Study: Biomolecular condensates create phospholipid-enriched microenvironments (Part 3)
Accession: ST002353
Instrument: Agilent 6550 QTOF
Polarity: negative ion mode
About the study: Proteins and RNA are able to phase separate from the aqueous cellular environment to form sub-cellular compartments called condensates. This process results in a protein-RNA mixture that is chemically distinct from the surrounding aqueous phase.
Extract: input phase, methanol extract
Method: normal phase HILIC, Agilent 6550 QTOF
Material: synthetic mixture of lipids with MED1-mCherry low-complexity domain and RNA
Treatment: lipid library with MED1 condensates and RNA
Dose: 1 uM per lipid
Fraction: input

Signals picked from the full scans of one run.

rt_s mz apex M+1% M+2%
1091 391.173 1.6e4 - -
1091 603.037 8.8e3 - -
1092 263.012 1.7e4 - -
1092 195.025 1.4e4 - -
1092 431.065 1.2e4 - -
1093 422.994 1.3e4 - -
1093 418.967 8.5e3 - -
1094 340.993 1.7e4 - -
1095 236.141 1.8e4 - -
1095 190.999 9.4e3 - -
1096 254.961 3.6e4 - -
1097 44.997 2.0e4 - -
1097 440.948 1.2e4 - -
1097 279.195 5.8e3 - -
1100 195.139 9.9e3 - -
1101 349.063 3.0e4 - -
1101 418.912 8.2e3 - -
1102 249.149 1.2e4 - -
1102 181.087 7.6e3 - -
1102 395.243 5.8e3 - -
1103 305.134 2.1e4 - -
1103 194.090 6.9e3 - -
1104 213.038 1.6e4 - -
1104 283.154 7.6e3 - -
1105 358.946 1.7e4 - -
1109 336.964 1.5e4 - -
1111 336.050 1.8e4 - -
1111 375.178 6.1e3 - -
1114 267.086 1.3e4 - -
1117 143.108 8.3e3 - -
1117 369.192 6.5e3 - -
1117 185.155 5.8e3 - -
1118 96.977 2.9e4 - -
1119 242.986 3.7e4 - -
1119 241.109 1.8e4 - -
1120 227.202 1.5e4 - -
1121 405.186 7.3e3 - -
1121 142.996 6.9e3 - -
1122 61.018 1.9e4 - -
1122 265.144 1.4e4 - -
1122 367.212 1.3e4 - -
1122 115.076 6.5e3 - -
1122 131.071 4.9e3 - -
1122 376.985 4.4e3 - -
1123 249.972 6.7e3 - -
1123 227.021 5.2e3 - -
1123 256.961 4.5e3 - -
1124 227.129 1.1e4 - -
1124 195.066 9.8e3 - -
1124 415.108 8.1e3 - -
1124 132.924 7.4e3 - -
1124 391.908 7.2e3 - -
1124 130.995 7.1e3 - -
1125 313.931 2.3e4 - -
1125 396.930 1.3e4 - -
1125 157.123 1.0e4 - -
1125 358.994 5.0e3 - -
1125 151.076 4.8e3 - -
1126 251.129 3.3e4 - -
1126 373.062 6.7e3 - -
1126 327.946 6.6e3 - -
1126 250.148 5.6e3 - -
1126 267.123 4.6e3 - -
1127 157.001 1.9e4 - -
1127 143.072 8.6e3 - -
1127 129.092 6.2e3 - -
1128 207.139 3.5e4 - -
1128 194.989 1.2e4 - -
1128 980.016 1.1e4 - -
1128 368.963 9.5e3 - -
1128 72.993 6.9e3 - -
1128 235.098 5.6e3 - -
1129 370.868 1.8e4 - -
1129 354.945 1.3e4 - -
1129 197.155 1.0e4 - -
1129 315.930 7.7e3 - -
1129 326.994 7.4e3 - -
1129 306.907 6.5e3 - -
1129 545.117 6.2e3 - -
1129 437.023 6.1e3 - -
1129 169.964 5.2e3 - -
1130 251.094 2.4e4 - -
1130 68.996 2.4e4 - -
1130 286.912 1.9e4 - -
1130 241.217 1.3e4 - -
1130 199.134 9.2e3 - -
1130 256.236 8.7e3 - -
1130 258.987 8.4e3 - -
1130 277.968 5.1e3 - -
1131 276.969 3.3e4 - -
1131 234.158 3.2e4 14 -
1131 119.035 1.6e4 - -
1131 280.960 4.7e3 - -
1131 364.891 4.5e3 - -
1132 188.973 3.9e4 - -
1132 131.035 3.7e4 - -
1132 314.928 2.5e4 - -
1132 359.046 2.4e4 26 -
1132 233.925 2.3e4 - -
1132 235.953 2.2e4 - -
1132 244.984 1.7e4 - -
1132 137.992 1.5e4 - -
1132 481.155 1.2e4 - -
1132 75.009 8.8e3 - -
1132 197.958 5.5e3 - -
1132 183.005 4.7e3 - -
1132 124.013 4.6e3 - -
1132 230.989 4.5e3 - -
1133 467.141 3.5e4 32 17
1133 497.151 3.3e4 31 17
1133 246.994 2.3e4 - -
1133 275.165 1.9e4 - -
1133 234.923 1.8e4 - -
1133 561.113 1.4e4 35 -
1133 199.098 1.1e4 - -
1133 288.909 1.1e4 - -
1133 202.988 1.0e4 - -
1133 237.147 7.7e3 - -
1133 183.033 7.2e3 - -
1133 352.858 5.9e3 - -
1133 253.107 5.4e3 - -
1133 272.994 5.0e3 - -
1133 543.100 4.3e3 - -
1134 253.144 2.1e4 - -
1134 115.921 1.8e4 - -
1134 129.056 1.7e4 - -
1134 109.997 1.4e4 - -
1134 118.993 9.8e3 - -
1134 277.145 9.7e3 - -
1134 281.070 8.1e3 - -
1134 199.009 5.2e3 - -
1134 341.096 4.5e3 - -
1134 257.103 4.1e3 - -
1135 1034.991 3.2e4 - -
1135 210.932 2.8e4 - -
1135 73.029 1.6e4 - -
1135 155.948 1.1e4 - -
1135 294.890 1.0e4 - -
1135 156.946 8.4e3 - -
1135 215.005 8.2e3 - -
1135 129.020 7.8e3 - -
1135 130.997 6.7e3 - -
1135 182.965 6.1e3 - -
1135 263.165 5.6e3 - -
1136 101.061 3.6e4 - -
1136 242.148 2.2e4 - -
1136 42.999 1.8e4 - -
1136 162.983 1.4e4 - -
1136 297.170 7.5e3 - -
1136 209.934 7.3e3 - -
1136 167.071 7.0e3 - -
1136 233.980 6.8e3 - -
1136 224.948 6.3e3 - -
1136 294.981 6.2e3 - -
1136 211.974 6.0e3 - -
1136 235.133 5.1e3 - -
1136 370.021 4.5e3 - -
1137 156.003 2.8e4 - -
1137 95.980 1.6e4 - -
1137 295.155 1.2e4 - -
1137 152.007 1.2e4 - -
1137 257.139 1.1e4 - -
1137 279.196 9.7e3 - -
1137 295.183 7.6e3 - -
1137 208.142 6.0e3 - -
1137 308.998 5.2e3 - -
1137 371.868 5.1e3 - -
1137 511.167 4.1e3 - -
1138 227.092 1.5e4 - -
1138 201.990 1.1e4 - -
1138 279.160 6.7e3 - -
1138 249.185 6.4e3 - -
1138 227.040 6.1e3 - -
1138 379.252 5.9e3 - -
1138 324.919 5.7e3 - -
1138 283.118 5.6e3 - -
1139 127.076 3.6e4 - -
1139 281.103 2.0e4 - -
1139 168.989 1.4e4 - -
1139 247.940 1.2e4 - -
1139 311.902 8.6e3 - -
1139 213.113 5.2e3 - -
1140 277.181 3.6e4 20 -
1140 116.928 2.3e4 - -
1140 90.986 1.8e4 - -
1140 225.143 1.2e4 - -
1140 167.020 1.1e4 - -
1140 186.085 1.1e4 - -
1140 293.891 1.1e4 - -
1140 302.930 8.2e3 - -
1140 236.105 6.9e3 - -
1140 308.192 6.7e3 - -
1140 197.081 6.5e3 - -
1140 214.969 6.5e3 - -
1140 269.102 6.2e3 - -
1140 209.155 6.1e3 - -
1140 234.004 5.4e3 - -
1141 294.179 3.5e4 - -
1141 269.139 1.9e4 - -
1141 153.056 1.7e4 - -
